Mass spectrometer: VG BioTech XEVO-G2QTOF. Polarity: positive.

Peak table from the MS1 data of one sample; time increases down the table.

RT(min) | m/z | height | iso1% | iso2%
0.93 | 455.014 | 3.0e2 | - | -
0.94 | 129.055 | 7.7e2 | - | -
0.94 | 276.122 | 6.2e2 | - | -
0.94 | 106.050 | 3.8e2 | - | -
0.94 | 226.066 | 3.6e2 | - | -
0.94 | 225.195 | 3.1e2 | - | -
0.94 | 256.105 | 3.0e2 | - | -
0.94 | 139.039 | 5.8e2 | - | -
0.94 | 476.156 | 5.2e2 | - | -
0.94 | 837.147 | 3.8e2 | - | -
0.94 | 723.198 | 7.4e2 | - | -
0.94 | 69.034 | 6.8e2 | - | -
0.94 | 397.042 | 6.6e2 | - | -
0.94 | 70.065 | 5.5e2 | - | -
0.94 | 363.165 | 4.6e2 | - | -
0.94 | 265.113 | 4.3e2 | - | -
0.94 | 462.181 | 4.0e2 | - | -
0.94 | 414.049 | 6.6e2 | - | -
0.94 | 111.044 | 6.5e2 | - | -
0.94 | 739.168 | 3.7e2 | - | -
0.94 | 271.083 | 3.2e2 | - | -
0.94 | 204.088 | 3.1e2 | - | -
0.94 | 163.060 | 7.1e2 | - | -
0.94 | 129.053 | 6.6e2 | - | -
0.94 | 411.163 | 4.7e2 | - | -
0.95 | 543.131 | 7.3e2 | - | -
0.95 | 247.099 | 6.2e2 | - | -
0.95 | 109.028 | 5.8e2 | - | -
0.95 | 738.153 | 6.6e2 | - | -
0.95 | 476.164 | 6.0e2 | - | -
0.95 | 263.016 | 4.7e2 | - | -
0.95 | 696.113 | 4.2e2 | - | -
0.95 | 418.153 | 7.3e2 | - | -
0.95 | 384.080 | 7.2e2 | - | -
0.95 | 738.144 | 6.2e2 | - | -
0.95 | 279.049 | 5.9e2 | - | -
0.95 | 129.017 | 5.0e2 | - | -
0.95 | 365.160 | 4.2e2 | - | -
0.95 | 525.197 | 3.3e2 | - | -
0.95 | 712.193 | 3.1e2 | - | -
0.95 | 525.163 | 3.0e2 | 53 | -
0.95 | 837.120 | 6.0e2 | - | -
0.95 | 99.044 | 5.7e2 | - | -
0.95 | 397.038 | 4.9e2 | - | -
0.95 | 306.003 | 4.0e2 | - | -
0.95 | 225.016 | 4.0e2 | - | -
0.95 | 411.156 | 3.9e2 | - | -
0.95 | 130.086 | 3.4e2 | - | -
0.95 | 233.984 | 3.3e2 | - | -
0.95 | 144.129 | 3.3e2 | - | -
0.95 | 366.109 | 3.1e2 | - | -
0.95 | 113.022 | 2.9e2 | - | -
0.95 | 426.160 | 6.4e2 | 18 | -
0.95 | 444.173 | 6.3e2 | - | -
0.95 | 525.176 | 5.7e2 | - | -
0.95 | 558.085 | 4.7e2 | - | -
0.95 | 441.097 | 3.6e2 | - | -
0.95 | 351.070 | 3.5e2 | - | -
0.95 | 144.125 | 3.3e2 | - | -
0.95 | 541.639 | 3.0e2 | - | -
0.95 | 354.110 | 2.9e2 | - | -
0.95 | 347.145 | 7.5e2 | - | -
0.95 | 289.094 | 5.1e2 | - | -
0.95 | 836.124 | 3.5e2 | - | -
0.95 | 115.039 | 3.2e2 | - | -
0.95 | 775.136 | 3.2e2 | - | -
0.95 | 144.102 | 3.0e2 | - | -
0.96 | 414.043 | 6.1e2 | - | -
0.96 | 444.165 | 4.6e2 | - | -
0.96 | 370.078 | 3.9e2 | - | -
0.96 | 178.046 | 3.2e2 | - | -
0.96 | 230.989 | 3.1e2 | - | -
0.96 | 758.117 | 2.9e2 | - | -
0.96 | 837.135 | 6.4e2 | - | -
0.96 | 294.002 | 6.2e2 | - | -
0.96 | 348.073 | 5.2e2 | - | -
0.96 | 111.041 | 4.4e2 | - | -
0.96 | 664.103 | 2.9e2 | - | -
0.96 | 433.018 | 6.9e2 | 20 | 35
0.96 | 335.072 | 5.8e2 | - | -
0.96 | 276.997 | 3.3e2 | - | -
0.96 | 363.159 | 3.2e2 | - | -
0.96 | 576.085 | 3.2e2 | - | -
0.96 | 149.061 | 3.2e2 | - | -
0.96 | 320.217 | 7.3e2 | - | -
0.96 | 176.100 | 5.4e2 | - | -
0.96 | 577.106 | 4.5e2 | - | -
0.96 | 114.055 | 4.2e2 | - | -
0.96 | 712.203 | 3.3e2 | - | -
0.96 | 131.033 | 3.0e2 | - | -
0.96 | 576.102 | 6.6e2 | - | -
0.96 | 348.068 | 6.3e2 | - | -
0.96 | 157.046 | 3.8e2 | - | -
0.97 | 345.132 | 7.4e2 | - | -
0.97 | 265.113 | 6.8e2 | - | -
0.97 | 497.077 | 4.2e2 | - | -
0.97 | 495.066 | 3.8e2 | 39 | -
0.97 | 347.154 | 3.7e2 | - | -
0.97 | 320.220 | 3.5e2 | - | -
0.97 | 128.042 | 3.4e2 | - | -
